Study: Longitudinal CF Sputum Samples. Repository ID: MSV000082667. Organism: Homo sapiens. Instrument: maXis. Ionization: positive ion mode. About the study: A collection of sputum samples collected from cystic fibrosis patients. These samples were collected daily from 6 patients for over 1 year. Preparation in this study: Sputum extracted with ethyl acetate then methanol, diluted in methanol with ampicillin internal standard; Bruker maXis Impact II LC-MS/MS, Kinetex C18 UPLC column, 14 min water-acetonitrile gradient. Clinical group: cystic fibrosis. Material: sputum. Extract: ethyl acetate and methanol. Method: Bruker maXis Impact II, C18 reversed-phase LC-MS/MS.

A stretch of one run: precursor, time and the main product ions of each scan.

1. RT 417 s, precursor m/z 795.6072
184.075 ... 100
185.074 ... 5
186.074 ... 4
265.250 ... 4
267.269 ... 4
341.304 ... 4
605.543 ... 4
606.554 ... 25
607.551 ... 14
655.564 ... 6

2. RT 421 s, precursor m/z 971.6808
464.308 ... 21
465.313 ... 8
506.324 ... 22
507.313 ... 10
508.375 ... 100
509.380 ... 30
510.360 ... 22
630.607 ... 13
631.628 ... 8
954.720 ... 13

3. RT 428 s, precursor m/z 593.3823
200.138 ... 46
268.227 ... 96
319.135 ... 29
382.265 ... 100
383.266 ... 40
404.224 ... 27
467.355 ... 48
468.363 ... 27
544.345 ... 89
545.352 ... 32

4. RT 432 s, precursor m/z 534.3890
104.110 ... 100
125.006 ... 8
165.169 ... 6
167.978 ... 4
184.074 ... 84
264.279 ... 4
287.004 ... 4
353.306 ... 6
359.242 ... 5
534.389 ... 63

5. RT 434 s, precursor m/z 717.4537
155.119 ... 5
184.074 ... 100
195.114 ... 9
196.124 ... 5
268.226 ... 12
335.258 ... 7
382.269 ... 10
383.267 ... 9
577.506 ... 5
578.516 ... 6

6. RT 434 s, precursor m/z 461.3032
116.019 ... 13
162.024 ... 19
254.288 ... 25
278.289 ... 11
295.243 ... 15
312.276 ... 100
313.279 ... 21
358.277 ... 12
415.290 ... 9
416.291 ... 15

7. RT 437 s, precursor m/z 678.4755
90.068 ... 7
184.073 ... 100
185.072 ... 15
228.134 ... 9
247.210 ... 14
291.227 ... 11
495.255 ... 12
552.307 ... 7
675.540 ... 7
678.478 ... 9

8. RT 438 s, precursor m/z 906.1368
606.858 ... 10
627.530 ... 100
628.531 ... 49
629.540 ... 35
630.580 ... 8
631.561 ... 19
643.562 ... 8
800.698 ... 12
903.550 ... 8
906.147 ... 13

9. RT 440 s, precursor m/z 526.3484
88.080 ... 29
104.110 ... 18
106.090 ... 5
125.002 ... 5
184.074 ... 92
185.078 ... 9
341.302 ... 100
342.308 ... 26
465.235 ... 8
524.375 ... 6

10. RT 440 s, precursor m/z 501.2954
120.972 ... 2
341.307 ... 8
342.306 ... 2
361.274 ... 4
364.970 ... 2
443.251 ... 10
461.263 ... 100
462.264 ... 10
477.238 ... 3

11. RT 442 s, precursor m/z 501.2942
140.074 ... 8
168.076 ... 9
341.308 ... 20
361.268 ... 25
381.295 ... 10
443.246 ... 41
453.036 ... 8
461.260 ... 100
462.276 ... 17
483.211 ... 8

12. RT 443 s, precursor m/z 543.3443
104.110 ... 45
105.113 ... 5
146.985 ... 5
484.310 ... 6
487.277 ... 100
488.285 ... 12
506.289 ... 6
506.355 ... 4
513.804 ... 6
522.521 ... 7

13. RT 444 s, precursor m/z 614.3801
138.056 ... 70
139.059 ... 10
168.066 ... 36
186.077 ... 38
204.087 ... 29
264.268 ... 100
265.272 ... 17
366.137 ... 26
520.503 ... 41
521.513 ... 23

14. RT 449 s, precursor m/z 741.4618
86.099 ... 8
120.081 ... 24
184.074 ... 100
279.166 ... 26
320.106 ... 12
321.106 ... 10
338.122 ... 8
361.271 ... 11
603.532 ... 37
604.536 ... 12

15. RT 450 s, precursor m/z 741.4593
109.030 ... 7
120.081 ... 8
184.074 ... 100
185.078 ... 9
279.187 ... 8
280.176 ... 8
280.259 ... 7
397.175 ... 8
603.541 ... 34
605.558 ... 7

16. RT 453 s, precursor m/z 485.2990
123.079 ... 3
158.990 ... 4
176.993 ... 20
317.246 ... 4
341.303 ... 5
346.958 ... 4
427.259 ... 6
445.269 ... 100
446.258 ... 5
479.237 ... 11

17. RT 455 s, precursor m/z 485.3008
95.091 ... 5
104.112 ... 6
176.992 ... 13
183.105 ... 6
341.307 ... 8
427.267 ... 6
445.266 ... 100
446.269 ... 8
451.220 ... 5
483.255 ... 5

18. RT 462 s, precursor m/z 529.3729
291.141 ... 3
341.307 ... 6
361.296 ... 5
495.328 ... 2
499.326 ... 4
500.332 ... 2
511.362 ... 13
512.367 ... 6
513.344 ... 4
529.373 ... 100

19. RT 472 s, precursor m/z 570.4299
181.099 ... 25
182.101 ... 13
219.176 ... 20
237.159 ... 100
312.287 ... 9
329.149 ... 22
385.212 ... 10
386.218 ... 9
441.275 ... 10
443.285 ... 10

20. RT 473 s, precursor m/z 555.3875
163.110 ... 6
177.086 ... 5
223.062 ... 6
291.209 ... 4
387.318 ... 7
507.335 ... 5
537.383 ... 10
539.390 ... 4
553.323 ... 4
555.387 ... 100

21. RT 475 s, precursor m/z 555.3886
133.019 ... 7
163.109 ... 7
189.161 ... 7
355.077 ... 8
379.251 ... 6
387.314 ... 8
437.249 ... 9
521.346 ... 8
537.384 ... 16
555.391 ... 100

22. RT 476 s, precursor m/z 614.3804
138.056 ... 100
168.066 ... 69
186.076 ... 28
204.086 ... 39
264.267 ... 73
265.270 ... 22
366.138 ... 17
502.494 ... 15
520.506 ... 40
521.508 ... 15

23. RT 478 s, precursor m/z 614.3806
138.057 ... 87
168.065 ... 42
186.075 ... 25
204.088 ... 34
264.268 ... 100
265.270 ... 22
282.275 ... 15
366.138 ... 27
502.493 ... 19
520.506 ... 47

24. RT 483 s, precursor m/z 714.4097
169.068 ... 7
184.073 ... 100
200.138 ... 7
204.092 ... 7
366.146 ... 11
382.273 ... 7
575.492 ... 9
577.509 ... 11
652.459 ... 9
712.546 ... 11

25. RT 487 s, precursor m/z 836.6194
109.101 ... 6
184.074 ... 100
341.307 ... 7
361.271 ... 8
363.292 ... 7
651.531 ... 9
655.551 ... 11
747.485 ... 11
834.597 ... 7
836.612 ... 7

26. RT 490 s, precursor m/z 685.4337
104.113 ... 3
138.056 ... 4
173.123 ... 3
184.075 ... 100
185.080 ... 4
186.074 ... 3
264.270 ... 6
496.267 ... 3
682.397 ... 3
685.436 ... 49

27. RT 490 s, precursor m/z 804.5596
146.982 ... 12
162.960 ... 9
184.074 ... 100
185.076 ... 11
603.528 ... 15
619.564 ... 10
621.478 ... 17
622.487 ... 12
623.499 ... 8
749.509 ... 17

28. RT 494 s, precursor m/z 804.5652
86.101 ... 7
184.073 ... 100
185.079 ... 9
361.271 ... 10
603.534 ... 9
605.551 ... 12
619.550 ... 7
625.515 ... 10
749.516 ... 10
802.661 ... 11

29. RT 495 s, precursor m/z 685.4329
138.056 ... 8
169.115 ... 6
184.073 ... 100
191.079 ... 5
199.153 ... 6
264.266 ... 5
421.137 ... 5
497.271 ... 8
683.310 ... 5
685.432 ... 64

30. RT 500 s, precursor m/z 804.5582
146.984 ... 16
184.075 ... 100
185.075 ... 6
601.505 ... 6
621.488 ... 7
622.485 ... 6
625.533 ... 6
745.483 ... 8
749.507 ... 10
804.561 ... 12

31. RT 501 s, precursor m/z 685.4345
120.109 ... 5
123.118 ... 4
184.073 ... 80
253.110 ... 6
353.265 ... 11
395.239 ... 4
433.326 ... 4
590.546 ... 5
665.472 ... 7
685.433 ... 100

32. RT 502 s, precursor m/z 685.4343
184.074 ... 42
186.077 ... 3
205.117 ... 2
264.265 ... 3
353.265 ... 100
354.268 ... 35
355.273 ... 4
440.207 ... 2
553.348 ... 2
685.436 ... 66

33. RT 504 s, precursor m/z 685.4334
184.075 ... 100
242.142 ... 5
353.262 ... 21
354.271 ... 11
360.028 ... 5
440.215 ... 6
492.821 ... 5
497.264 ... 5
552.324 ... 7
685.435 ... 88

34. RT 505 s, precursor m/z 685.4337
125.003 ... 2
151.035 ... 2
181.094 ... 5
184.074 ... 28
293.131 ... 2
473.331 ... 2
552.355 ... 2
553.354 ... 2
608.396 ... 3
685.433 ... 100

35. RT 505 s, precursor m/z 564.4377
104.110 ... 83
105.113 ... 8
125.004 ... 15
184.074 ... 100
186.074 ... 6
207.098 ... 7
240.102 ... 7
562.400 ... 7
562.515 ... 6
564.436 ... 92

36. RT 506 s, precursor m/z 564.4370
104.110 ... 100
105.117 ... 3
125.003 ... 19
166.063 ... 3
184.073 ... 95
197.077 ... 2
240.097 ... 7
341.236 ... 2
562.427 ... 12
564.435 ... 90

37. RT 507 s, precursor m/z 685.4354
123.083 ... 2
125.099 ... 2
184.073 ... 45
495.281 ... 3
496.266 ... 6
504.415 ... 2
552.332 ... 3
609.390 ... 4
665.464 ... 3
685.435 ... 100

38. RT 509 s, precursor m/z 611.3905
109.101 ... 6
169.093 ... 7
221.113 ... 7
240.270 ... 6
264.269 ... 27
369.129 ... 6
449.309 ... 6
522.324 ... 6
593.373 ... 8
611.390 ... 100

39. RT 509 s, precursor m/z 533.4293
184.071 ... 7
193.085 ... 7
207.135 ... 7
249.120 ... 8
267.134 ... 12
433.327 ... 7
473.289 ... 7
489.402 ... 6
490.396 ... 7
533.435 ... 100

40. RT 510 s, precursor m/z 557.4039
139.074 ... 1
291.144 ... 2
389.331 ... 4
507.359 ... 1
509.349 ... 1
527.349 ... 5
539.392 ... 10
540.394 ... 2
541.392 ... 2
557.403 ... 100

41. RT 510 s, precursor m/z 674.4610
184.072 ... 51
267.120 ... 92
323.184 ... 100
324.188 ... 14
415.175 ... 45
433.180 ... 51
471.229 ... 16
489.249 ... 13
527.297 ... 15
528.310 ... 13

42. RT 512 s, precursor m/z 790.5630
184.074 ... 100
185.077 ... 8
603.534 ... 4
605.547 ... 29
606.550 ... 11
607.503 ... 4
607.553 ... 4
731.496 ... 10
732.502 ... 5
790.571 ... 6

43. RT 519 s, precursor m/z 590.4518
86.102 ... 6
104.110 ... 100
105.119 ... 5
123.118 ... 5
125.003 ... 25
181.025 ... 4
184.074 ... 92
185.076 ... 9
588.440 ... 14
590.450 ... 69

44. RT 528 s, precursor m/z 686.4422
123.082 ... 6
184.075 ... 100
184.127 ... 5
185.078 ... 6
232.177 ... 5
282.132 ... 5
289.150 ... 5
305.195 ... 7
503.348 ... 5
686.441 ... 31

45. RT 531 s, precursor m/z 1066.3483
184.075 ... 13
339.301 ... 8
703.578 ... 100
704.582 ... 38
705.582 ... 13
725.554 ... 45
726.554 ... 17
727.570 ... 8
761.595 ... 7
810.584 ... 9

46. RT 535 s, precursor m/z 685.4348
184.076 ... 16
278.182 ... 3
378.233 ... 4
497.265 ... 5
552.326 ... 5
553.330 ... 6
608.383 ... 4
629.530 ... 3
665.476 ... 4
685.434 ... 100

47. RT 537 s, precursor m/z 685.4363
184.075 ... 20
214.124 ... 6
221.117 ... 5
224.161 ... 5
234.134 ... 6
495.234 ... 5
498.259 ... 6
552.328 ... 10
609.382 ... 7
685.432 ... 100

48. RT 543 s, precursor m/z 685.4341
184.075 ... 19
227.238 ... 3
367.239 ... 3
481.468 ... 4
552.331 ... 5
553.328 ... 5
558.289 ... 3
609.389 ... 6
628.426 ... 5
685.432 ... 100

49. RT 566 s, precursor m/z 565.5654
104.110 ... 30
125.004 ... 16
184.074 ... 34
281.293 ... 13
282.277 ... 74
283.288 ... 14
299.309 ... 15
310.309 ... 100
311.310 ... 22
327.333 ... 22

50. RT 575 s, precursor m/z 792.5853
146.984 ... 8
184.073 ... 100
185.077 ... 5
587.537 ... 5
605.549 ... 23
606.552 ... 8
733.511 ... 18
734.515 ... 8
735.528 ... 5
792.588 ... 18

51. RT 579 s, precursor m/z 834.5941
184.074 ... 89
236.237 ... 67
264.269 ... 38
474.464 ... 25
492.478 ... 100
493.473 ... 38
649.516 ... 22
773.522 ... 18
816.581 ... 17
832.578 ... 20

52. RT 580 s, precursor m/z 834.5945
184.074 ... 100
236.236 ... 95
264.268 ... 65
265.271 ... 16
474.466 ... 16
492.473 ... 88
493.479 ... 46
649.514 ... 28
773.504 ... 17
816.578 ... 17

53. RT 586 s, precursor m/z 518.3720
109.105 ... 5
123.120 ... 3
133.103 ... 4
184.071 ... 3
305.129 ... 21
361.192 ... 100
362.200 ... 16
363.192 ... 4
417.255 ... 23
473.316 ... 9

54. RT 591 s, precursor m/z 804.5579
146.983 ... 13
184.074 ... 100
185.076 ... 10
361.271 ... 10
362.273 ... 5
621.494 ... 10
745.495 ... 6
749.511 ... 7
801.643 ... 5
804.549 ... 20

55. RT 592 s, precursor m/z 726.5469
146.984 ... 24
184.074 ... 90
337.274 ... 28
339.290 ... 47
361.272 ... 100
362.277 ... 37
364.254 ... 21
365.266 ... 23
542.489 ... 44
666.479 ... 40

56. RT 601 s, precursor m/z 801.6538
86.101 ... 3
146.988 ... 9
184.074 ... 100
185.079 ... 11
186.074 ... 4
599.496 ... 6
621.479 ... 21
622.487 ... 8
745.481 ... 13
797.634 ... 3

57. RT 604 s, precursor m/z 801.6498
146.001 ... 4
146.985 ... 5
162.954 ... 4
184.074 ... 100
185.075 ... 13
186.081 ... 4
621.485 ... 17
622.478 ... 4
745.476 ... 9
798.629 ... 5

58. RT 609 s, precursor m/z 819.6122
146.982 ... 4
184.074 ... 100
185.077 ... 8
279.277 ... 5
613.546 ... 5
631.571 ... 4
635.539 ... 5
759.525 ... 11
761.555 ... 6
819.611 ... 7

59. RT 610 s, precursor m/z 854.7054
184.075 ... 100
184.111 ... 8
185.079 ... 11
385.281 ... 7
568.172 ... 7
573.312 ... 6
793.575 ... 6
809.060 ... 6
852.696 ... 13
854.694 ... 16

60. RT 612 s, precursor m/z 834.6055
184.075 ... 100
185.077 ... 6
361.275 ... 15
389.380 ... 9
474.404 ... 7
647.503 ... 8
648.516 ... 7
649.525 ... 7
650.558 ... 7
789.618 ... 7
